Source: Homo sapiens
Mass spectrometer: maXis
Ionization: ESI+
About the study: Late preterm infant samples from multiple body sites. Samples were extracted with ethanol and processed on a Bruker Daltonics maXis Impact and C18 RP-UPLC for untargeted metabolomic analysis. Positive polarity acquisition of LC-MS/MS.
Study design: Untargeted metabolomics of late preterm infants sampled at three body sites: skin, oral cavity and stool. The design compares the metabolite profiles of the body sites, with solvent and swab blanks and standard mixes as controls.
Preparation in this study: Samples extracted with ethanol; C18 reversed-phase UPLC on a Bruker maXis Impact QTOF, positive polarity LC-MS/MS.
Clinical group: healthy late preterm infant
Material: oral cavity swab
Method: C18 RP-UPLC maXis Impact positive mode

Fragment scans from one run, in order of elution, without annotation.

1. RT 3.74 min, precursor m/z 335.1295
(105.0385, 999)
(230.0800, 951)
(215.0320, 875)
(285.0758, 636)
(197.0205, 484)
(267.0657, 365)
(179.0089, 290)
(149.0664, 284)
(163.0336, 191)
(181.0456, 164)
(145.0231, 161)
(150.0685, 129)
(207.0621, 124)
(225.0737, 118)
(249.0560, 74)
(160.9959, 68)
(106.0409, 66)
(95.0526, 65)
(268.0684, 45)
(241.0492, 41)
(198.0256, 40)

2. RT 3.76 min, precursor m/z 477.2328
(279.1492, 999)
(297.1609, 849)
(237.1006, 394)
(223.0847, 256)
(280.1531, 232)
(211.0840, 219)
(298.1639, 176)
(261.1378, 171)
(251.1171, 146)
(199.0835, 136)
(225.0999, 104)
(213.0997, 91)
(265.1518, 84)
(238.1049, 81)
(267.1679, 64)
(224.0892, 57)
(283.0380, 52)
(197.0673, 51)
(250.1092, 45)
(262.1415, 44)
(99.0847, 42)
(233.0961, 41)
(149.0659, 41)

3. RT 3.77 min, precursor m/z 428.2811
(133.0916, 999)
(89.0634, 831)
(233.0883, 408)
(105.0383, 282)
(73.0332, 225)
(80.0592, 180)
(177.1178, 160)
(124.0863, 153)
(102.0716, 136)
(149.0665, 114)
(247.0954, 107)
(87.0491, 103)
(425.2722, 81)
(155.1061, 75)
(217.0922, 72)
(134.0931, 67)
(201.1216, 67)
(285.0794, 62)
(426.2721, 59)
(197.0208, 55)
(142.0975, 54)
(251.0892, 51)
(402.2193, 49)
(258.0845, 49)
(283.0370, 49)
(273.0856, 46)
(151.0796, 44)
(123.0487, 44)

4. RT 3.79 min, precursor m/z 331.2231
(331.2227, 999)
(149.0659, 537)
(105.0381, 169)
(329.2064, 75)
(150.0704, 63)
(215.0317, 42)
(285.0736, 32)
(197.0211, 32)

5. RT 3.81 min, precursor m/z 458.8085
(251.1720, 999)
(133.0913, 419)
(89.0642, 398)
(233.0876, 333)
(177.1191, 152)
(102.0735, 96)
(252.1749, 90)
(124.0860, 71)
(87.0487, 61)
(247.0678, 57)
(234.0907, 45)
(233.1230, 43)
(73.0318, 43)

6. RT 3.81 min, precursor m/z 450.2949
(89.0640, 999)
(133.0912, 927)
(102.0718, 417)
(124.0861, 325)
(80.0581, 306)
(177.1191, 212)
(73.0327, 191)
(233.0888, 178)
(167.0763, 146)
(251.1714, 136)
(90.0674, 123)
(149.0638, 98)
(207.0708, 92)
(134.0948, 90)
(275.0908, 89)
(87.0467, 89)
(285.0740, 86)
(105.0370, 84)
(155.1103, 76)
(230.0836, 75)
(111.0773, 73)
(447.2621, 72)
(448.2941, 72)
(150.0677, 71)
(115.0817, 69)
(178.1282, 68)
(447.2209, 68)
(257.0839, 66)
(267.0689, 66)
(215.0282, 63)
(191.0294, 60)
(238.1225, 53)
(239.1350, 53)
(107.0902, 52)
(58.0479, 51)
(103.0439, 50)

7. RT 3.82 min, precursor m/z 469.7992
(133.0924, 999)
(89.0641, 855)
(177.1195, 476)
(261.1211, 223)
(251.0917, 211)
(233.0867, 209)
(467.2787, 158)
(144.0827, 151)
(447.2555, 138)
(149.0650, 136)
(155.1058, 130)
(277.1091, 123)
(221.1476, 121)
(240.1206, 110)
(124.0859, 110)
(447.7575, 106)
(166.0980, 101)
(87.0474, 97)
(207.0601, 94)
(262.1354, 93)
(134.0964, 84)
(196.0932, 83)
(131.0767, 79)
(174.0817, 79)
(105.0357, 73)
(263.1362, 71)
(188.1133, 71)
(218.1098, 68)
(365.1684, 68)
(321.1343, 67)
(285.0769, 62)
(102.0707, 60)
(284.1477, 58)

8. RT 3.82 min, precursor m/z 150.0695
(105.0392, 999)
(95.0533, 298)
(77.0427, 178)
(106.0424, 70)

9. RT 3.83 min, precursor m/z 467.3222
(133.0917, 999)
(89.0640, 787)
(177.1204, 455)
(102.0716, 270)
(465.2578, 210)
(275.0918, 209)
(233.0847, 191)
(283.0384, 186)
(465.2992, 171)
(144.0829, 163)
(277.1029, 155)
(149.0651, 152)
(251.1704, 152)
(240.1252, 147)
(251.0931, 128)
(155.1082, 119)
(105.0369, 118)
(261.1192, 116)
(447.2545, 113)
(80.0571, 111)
(124.0859, 102)
(239.0088, 101)
(134.0963, 100)
(87.0479, 91)
(178.1237, 89)
(215.0292, 89)
(196.0948, 87)
(267.0649, 83)
(249.0793, 80)
(285.0715, 79)
(435.2324, 77)
(321.1394, 76)
(131.0930, 73)
(221.1493, 71)
(267.1650, 71)
(218.1074, 70)

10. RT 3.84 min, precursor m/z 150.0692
(105.0394, 999)
(95.0537, 293)
(77.0425, 199)
(106.0436, 84)

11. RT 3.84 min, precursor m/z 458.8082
(233.0860, 999)
(251.1720, 366)
(89.0644, 272)
(249.1556, 257)
(133.0912, 245)
(215.0344, 168)
(149.0658, 149)
(105.0372, 144)
(285.0752, 143)
(267.0698, 107)
(234.0923, 90)
(247.0979, 81)
(249.0763, 81)
(250.1621, 78)
(283.0367, 76)
(102.0727, 74)
(457.2671, 69)
(179.0396, 55)
(230.0791, 55)
(124.0849, 54)
(323.1017, 54)
(161.0006, 53)
(177.1218, 51)
(113.0627, 50)
(146.0994, 50)
(125.1011, 49)
(197.0234, 49)
(103.0435, 48)
(151.0448, 46)

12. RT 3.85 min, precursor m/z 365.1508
(215.0327, 999)
(251.1354, 621)
(365.1512, 455)
(197.0202, 435)
(105.0375, 332)
(179.0086, 330)
(149.0656, 271)
(167.0760, 231)
(321.0299, 159)
(285.0747, 152)
(160.9985, 140)
(234.1341, 124)
(216.0351, 111)
(125.0994, 107)
(188.0208, 106)
(267.0682, 95)
(209.0827, 95)
(233.0867, 86)
(243.1090, 85)
(293.1493, 85)
(363.1961, 78)
(109.0703, 71)
(265.1510, 71)
(349.2085, 68)
(137.0658, 64)
(233.1254, 63)
(147.0852, 63)
(201.0921, 62)
(131.9912, 61)
(169.0920, 59)
(247.0902, 59)
(150.0688, 59)
(119.0886, 57)
(225.0534, 56)
(198.0268, 55)
(137.0985, 54)

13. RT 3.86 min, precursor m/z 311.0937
(156.0832, 999)
(156.0178, 402)
(108.0489, 371)
(92.0538, 228)
(311.0935, 175)
(245.1131, 113)
(154.0675, 111)
(155.0750, 79)
(173.0650, 75)
(157.0861, 71)
(218.0314, 70)
(127.0555, 43)
(230.0887, 42)
(141.0588, 40)

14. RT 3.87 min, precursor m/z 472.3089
(89.0635, 999)
(133.0918, 772)
(233.0886, 394)
(102.0736, 377)
(149.0658, 277)
(177.1189, 255)
(215.0289, 255)
(124.0860, 234)
(263.0970, 207)
(80.0589, 197)
(265.1505, 158)
(87.0480, 139)
(263.1362, 138)
(249.1536, 137)
(73.0327, 135)
(105.0378, 129)
(146.0995, 123)
(283.0356, 121)
(261.1182, 119)
(285.0718, 103)
(469.2926, 83)
(231.0710, 75)
(247.0966, 72)
(131.0748, 70)
(239.0123, 70)
(159.1081, 67)
(131.0914, 65)
(265.0297, 63)
(313.0739, 57)
(107.0893, 53)
(197.0209, 53)
(58.0468, 53)
(155.1094, 53)
(295.0586, 52)
(267.0657, 48)
(311.1288, 47)

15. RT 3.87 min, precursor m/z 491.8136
(133.0910, 999)
(89.0642, 741)
(177.1191, 543)
(144.0823, 308)
(221.1476, 185)
(285.0770, 183)
(102.0715, 172)
(166.0972, 162)
(124.0862, 139)
(155.1080, 129)
(303.0425, 126)
(215.0326, 123)
(233.0870, 121)
(277.1061, 118)
(251.0872, 116)
(267.1653, 111)
(197.0218, 108)
(267.0661, 100)
(469.2718, 90)
(149.0662, 84)
(283.0381, 80)
(218.1089, 80)
(131.0763, 73)
(134.0955, 72)
(265.1763, 72)
(469.7719, 70)
(281.1479, 67)
(80.0587, 66)
(262.1308, 66)
(87.0490, 61)
(303.1271, 61)

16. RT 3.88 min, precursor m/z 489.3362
(133.0907, 999)
(89.0635, 645)
(177.1192, 639)
(166.0996, 281)
(233.0876, 259)
(144.0839, 249)
(87.0479, 237)
(124.0856, 218)
(218.1111, 201)
(283.0397, 195)
(277.1129, 194)
(281.1441, 172)
(155.1067, 163)
(215.0332, 161)
(149.0653, 152)
(105.0385, 140)
(123.0463, 140)
(102.0723, 140)
(221.1471, 136)
(251.0921, 134)
(469.2736, 134)
(285.0750, 125)
(263.1347, 111)
(197.0188, 99)
(199.0996, 95)
(240.1210, 95)
(281.1843, 92)
(179.1131, 88)
(178.1219, 84)
(479.2694, 84)
(146.0981, 81)
(249.1520, 80)
(279.1669, 80)
(199.0750, 79)
(311.1032, 78)
(111.0814, 75)

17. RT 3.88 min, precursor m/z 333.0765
(149.0655, 999)
(105.0379, 317)
(150.0700, 121)
(215.0313, 121)
(197.0203, 86)
(285.0746, 56)
(181.0559, 53)
(179.0089, 48)
(267.0651, 44)

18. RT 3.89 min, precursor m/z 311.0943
(156.0835, 999)
(108.0489, 437)
(156.0181, 393)
(92.0539, 264)
(311.0939, 161)
(245.1140, 110)
(154.0676, 102)
(173.0653, 82)
(155.0742, 73)
(157.0863, 65)
(218.0318, 62)
(149.0658, 61)
(105.0381, 53)
(110.0651, 49)
(141.0589, 48)
(127.0555, 47)
(230.0894, 40)

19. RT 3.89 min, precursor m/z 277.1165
(277.1164, 999)
(232.1797, 104)
(215.0312, 53)
(120.0858, 44)
(197.0202, 43)
(211.0855, 41)
(214.1684, 41)
(119.0767, 33)
(105.0381, 33)
(233.1856, 24)
(105.0729, 23)
(225.0981, 23)
(157.1085, 22)
(209.0773, 21)
(148.0795, 21)
(135.0876, 20)
(181.0444, 20)
(237.0939, 20)
(199.0813, 18)
(191.1100, 16)
(275.1740, 15)
(91.0536, 15)
(121.0701, 15)
(177.0646, 15)
(135.1230, 15)
(121.0329, 15)
(163.0332, 15)
(149.0678, 14)
(130.0741, 14)

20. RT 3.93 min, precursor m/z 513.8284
(133.0918, 999)
(89.0639, 927)
(177.1204, 389)
(124.0877, 352)
(305.1492, 315)
(102.0734, 305)
(211.1784, 266)
(233.0865, 245)
(193.1650, 237)
(144.0835, 153)
(73.0340, 142)
(175.1574, 135)
(277.1134, 135)
(146.1008, 129)
(135.1220, 127)
(87.0478, 126)
(107.0541, 123)
(303.1305, 122)
(283.0434, 114)
(313.1187, 107)
(80.0595, 105)
(131.0754, 105)
(221.1500, 94)
(127.0459, 92)
(109.1066, 92)
(149.0645, 85)
(307.1685, 84)
(230.0811, 81)
(103.0432, 79)
(199.0783, 79)
(355.1379, 78)
(151.1189, 77)
(511.3137, 77)
(166.0989, 76)
(273.0917, 76)
(215.0345, 76)

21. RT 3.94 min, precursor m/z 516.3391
(89.0642, 999)
(133.0921, 968)
(305.1494, 299)
(102.0732, 269)
(124.0881, 253)
(177.1211, 248)
(211.1790, 129)
(73.0334, 122)
(233.0878, 121)
(80.0591, 119)
(87.0484, 113)
(155.1087, 99)
(135.1230, 88)
(146.0995, 82)
(90.0677, 81)
(193.1681, 80)
(131.0761, 72)
(111.0774, 66)
(215.0334, 57)
(291.0951, 52)
(307.1665, 51)
(103.0432, 51)
(115.0811, 50)
(285.0772, 43)
(134.0939, 43)
(306.1542, 43)
(175.1572, 41)
(197.0191, 40)
(249.1216, 40)

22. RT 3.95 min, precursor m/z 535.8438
(133.0922, 999)
(89.0641, 774)
(177.1199, 559)
(144.0840, 361)
(166.0983, 224)
(221.1483, 156)
(124.0857, 101)
(134.0957, 97)
(188.1087, 96)
(155.1064, 79)
(87.0491, 77)
(102.0731, 71)
(178.1232, 63)
(80.0589, 63)
(240.1217, 62)
(199.1361, 59)
(175.1029, 58)
(283.1921, 52)
(513.2994, 52)
(233.0865, 51)
(251.0933, 50)
(262.1383, 48)
(210.1270, 46)
(218.1101, 45)
(73.0330, 44)
(131.0767, 44)
(534.2959, 42)

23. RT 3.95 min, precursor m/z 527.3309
(133.0917, 999)
(89.0642, 728)
(177.1210, 384)
(102.0726, 220)
(124.0857, 139)
(144.0827, 125)
(87.0489, 121)
(221.1475, 87)
(80.0587, 86)
(90.0684, 81)
(166.0981, 80)
(155.1063, 70)
(134.0950, 57)
(233.0881, 51)
(73.0325, 48)
(285.0771, 45)
(131.0761, 44)
(149.0664, 43)
(525.3005, 41)

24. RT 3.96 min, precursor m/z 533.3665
(133.0921, 999)
(89.0647, 576)
(177.1194, 440)
(221.1489, 185)
(144.0827, 157)
(166.0983, 120)
(233.0890, 99)
(102.0743, 97)
(305.1529, 73)
(124.0867, 69)
(249.1546, 67)
(240.1266, 62)
(321.1829, 62)
(80.0580, 59)
(305.1148, 57)
(307.1649, 57)
(307.2071, 57)
(146.1002, 56)
(134.0949, 55)
(218.1072, 54)
(325.1403, 52)
(323.1965, 49)
(149.0668, 47)
(105.0399, 47)
(215.0335, 46)
(155.1078, 46)
(513.3011, 45)
(513.8032, 45)
(531.2745, 45)
(321.1419, 45)
(337.1195, 41)

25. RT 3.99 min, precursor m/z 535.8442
(133.0919, 999)
(89.0642, 869)
(325.1411, 563)
(177.1205, 306)
(102.0720, 270)
(124.0868, 252)
(87.0494, 154)
(80.0595, 149)
(326.1449, 139)
(155.1066, 106)
(73.0334, 103)
(265.1157, 97)
(233.0875, 88)
(146.1019, 83)
(277.1523, 77)
(337.1165, 74)
(111.0793, 70)
(285.0757, 69)
(325.2082, 59)
(134.0943, 55)
(533.2970, 55)
(251.1727, 47)
(221.1469, 44)
(131.0762, 40)

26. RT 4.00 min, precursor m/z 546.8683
(337.1199, 999)
(133.0923, 361)
(89.0640, 301)
(338.1240, 190)
(177.1200, 161)
(233.0895, 139)
(124.0870, 79)
(102.0724, 57)
(163.0457, 54)
(144.0835, 53)
(87.0496, 50)
(545.3133, 49)
(335.2028, 47)

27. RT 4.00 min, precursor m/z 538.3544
(89.0646, 999)
(133.0916, 980)
(102.0729, 398)
(124.0864, 365)
(261.1143, 352)
(325.1414, 328)
(177.1217, 254)
(73.0323, 203)
(87.0480, 178)
(80.0597, 173)
(535.3064, 148)
(243.1004, 145)
(325.2128, 142)
(325.1754, 138)
(267.1684, 138)
(337.1253, 138)
(285.0815, 136)
(149.0699, 130)
(251.1749, 130)
(233.0883, 123)
(536.3121, 108)
(351.2025, 103)
(215.0322, 94)
(131.0749, 81)
(279.1738, 81)
(155.1074, 79)
(259.0920, 75)
(512.2982, 74)
(146.1000, 72)
(240.1208, 71)
(365.1470, 70)
(383.2007, 70)
(283.1379, 69)
(151.0824, 68)
(230.0817, 68)
(229.0940, 67)

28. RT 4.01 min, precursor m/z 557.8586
(133.0919, 999)
(89.0633, 605)
(177.1201, 410)
(144.0842, 307)
(124.0873, 212)
(155.1066, 185)
(166.0988, 174)
(87.0482, 137)
(102.0729, 131)
(349.2123, 125)
(221.1504, 122)
(233.0885, 116)
(261.1140, 108)
(146.1006, 97)
(349.1770, 90)
(347.1662, 78)
(347.1963, 70)
(556.3162, 70)
(134.0957, 69)
(199.1345, 67)
(123.0474, 65)
(80.0572, 65)
(277.1010, 65)
(351.1976, 64)
(259.0721, 57)
(178.1220, 56)
(301.1091, 56)
(131.0764, 55)
(265.1796, 54)
(243.1043, 52)
(175.1048, 52)
(265.1181, 50)
(111.0815, 49)

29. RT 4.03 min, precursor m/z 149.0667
(105.0402, 999)
(95.0542, 287)
(77.0432, 283)
(149.0674, 153)
(106.0470, 44)

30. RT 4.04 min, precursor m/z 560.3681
(133.0919, 999)
(89.0642, 811)
(337.1202, 780)
(177.1210, 381)
(102.0730, 307)
(124.0868, 282)
(249.1580, 255)
(149.0677, 197)
(289.1183, 192)
(351.1927, 183)
(155.1080, 147)
(338.1234, 142)
(73.0332, 129)
(87.0487, 114)
(351.2271, 114)
(349.2156, 109)
(146.0994, 103)
(247.0979, 98)
(80.0572, 93)
(335.1900, 90)
(293.1821, 89)
(101.0637, 86)
(233.0899, 79)
(107.0771, 71)
(137.1016, 69)
(349.1859, 64)
(151.0468, 63)
(175.1019, 63)
(247.1408, 59)
(178.1226, 59)
(283.0394, 55)
(158.1271, 55)
(293.1467, 55)
(267.0669, 54)
(291.1704, 54)
(557.3158, 54)

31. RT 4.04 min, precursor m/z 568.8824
(133.0916, 999)
(89.0639, 480)
(177.1203, 344)
(289.1169, 267)
(124.0875, 212)
(567.3423, 209)
(566.3386, 173)
(184.0828, 140)
(102.0736, 121)
(80.0592, 119)
(285.0796, 116)
(221.1475, 101)
(131.0759, 99)
(537.3103, 95)
(87.0496, 91)
(144.0806, 86)
(175.1060, 86)
(149.0654, 83)
(566.8386, 82)
(155.1063, 79)
(412.2324, 70)
(233.0867, 69)
(105.0389, 66)
(361.1800, 66)
(290.1187, 65)
(151.0476, 63)
(73.0335, 60)
(166.0968, 58)
(261.1108, 57)
(178.1208, 51)
(337.1165, 49)
(215.0336, 49)
(537.8231, 49)
(341.1467, 47)
(229.0728, 46)
(135.0493, 45)

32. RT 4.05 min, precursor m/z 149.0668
(105.0404, 999)
(95.0541, 313)
(77.0435, 225)
(149.0669, 152)
(106.0430, 93)

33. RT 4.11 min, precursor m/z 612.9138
(133.0925, 999)
(89.0650, 640)
(281.1690, 535)
(177.1210, 407)
(611.3638, 227)
(305.1661, 212)
(124.0871, 199)
(221.1495, 178)
(282.1685, 130)
(347.1803, 119)
(316.1268, 115)
(155.1070, 110)
(211.0828, 109)
(133.0561, 105)
(283.1839, 99)
(87.0491, 89)
(610.3465, 80)
(102.0731, 79)
(131.0782, 79)
(337.1216, 79)
(144.0852, 77)
(323.1830, 77)
(306.1727, 74)
(265.1779, 74)
(113.0656, 73)
(225.1020, 71)
(610.8668, 70)
(303.1372, 66)
(335.1104, 65)
(85.0333, 64)
(199.1348, 59)
(267.1705, 58)
(197.0676, 52)
(146.0993, 51)
(134.0924, 51)
(73.0337, 49)

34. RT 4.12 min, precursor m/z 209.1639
(105.0394, 999)
(149.0668, 432)
(95.0546, 117)
(77.0432, 60)

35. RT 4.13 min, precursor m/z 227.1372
(105.0389, 999)
(149.0660, 815)
(135.1228, 395)
(93.0743, 389)
(163.1195, 362)
(95.0896, 347)
(145.1075, 303)
(107.0895, 266)
(79.0586, 260)
(95.0537, 258)
(121.1076, 159)
(107.0535, 155)
(117.0743, 144)
(91.0584, 134)
(121.0689, 114)
(81.0739, 109)
(105.0742, 109)
(150.0705, 102)
(109.1072, 84)
(106.0415, 73)
(133.1068, 70)
(130.0820, 69)
(151.1187, 65)
(215.0290, 63)
(99.0473, 58)
(119.0900, 57)
(123.0848, 55)
(131.0896, 54)
(197.0213, 54)
(103.0596, 51)
(116.0678, 50)
(83.0542, 50)
(109.0686, 49)
(128.0668, 49)
(94.0762, 49)
(173.1037, 49)

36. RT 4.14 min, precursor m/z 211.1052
(105.0385, 999)
(149.0660, 577)
(95.0534, 101)
(77.0422, 71)
(106.0421, 63)
(150.0695, 43)

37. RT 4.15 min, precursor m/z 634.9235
(133.0919, 999)
(89.0644, 762)
(177.1185, 338)
(633.3715, 203)
(632.3842, 170)
(323.1964, 165)
(87.0483, 151)
(221.1477, 138)
(557.2427, 136)
(102.0722, 132)
(155.1061, 107)
(181.0582, 106)
(632.8741, 85)
(124.0872, 84)
(134.0966, 84)
(249.1140, 84)
(80.0601, 83)
(349.1714, 82)
(319.1616, 76)
(415.2135, 76)
(407.2238, 74)
(267.0652, 74)
(321.1442, 74)
(149.0663, 73)
(285.0714, 73)
(497.2164, 72)
(146.0963, 68)
(131.0735, 65)
(175.1223, 65)
(90.0680, 62)
(409.1758, 62)
(425.1365, 61)
(349.2154, 59)
(409.2339, 59)
(411.1783, 58)
(408.2156, 57)

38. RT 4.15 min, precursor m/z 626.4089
(623.0604, 999)
(624.0605, 252)
(541.0324, 111)
(133.0910, 79)
(89.0637, 48)
(622.0593, 47)
(479.0154, 41)
(559.0514, 41)
(102.0729, 40)

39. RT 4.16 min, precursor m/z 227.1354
(105.0376, 999)
(149.0651, 720)
(95.0534, 123)
(150.0681, 121)
(95.0889, 109)
(117.0744, 99)
(163.1177, 97)
(215.0316, 97)
(151.1171, 94)
(105.0740, 93)
(145.1057, 92)
(135.1195, 91)
(93.0700, 87)
(106.0399, 79)
(81.0732, 72)
(109.1057, 64)
(119.0879, 64)
(133.1046, 59)
(107.0885, 58)
(109.0698, 54)
(79.0583, 52)
(77.0418, 52)
(123.0856, 50)
(121.0728, 48)
(163.0322, 48)
(140.0858, 43)

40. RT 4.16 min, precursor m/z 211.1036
(105.0375, 999)
(149.0646, 438)
(95.0532, 101)
(106.0405, 52)
(77.0412, 47)
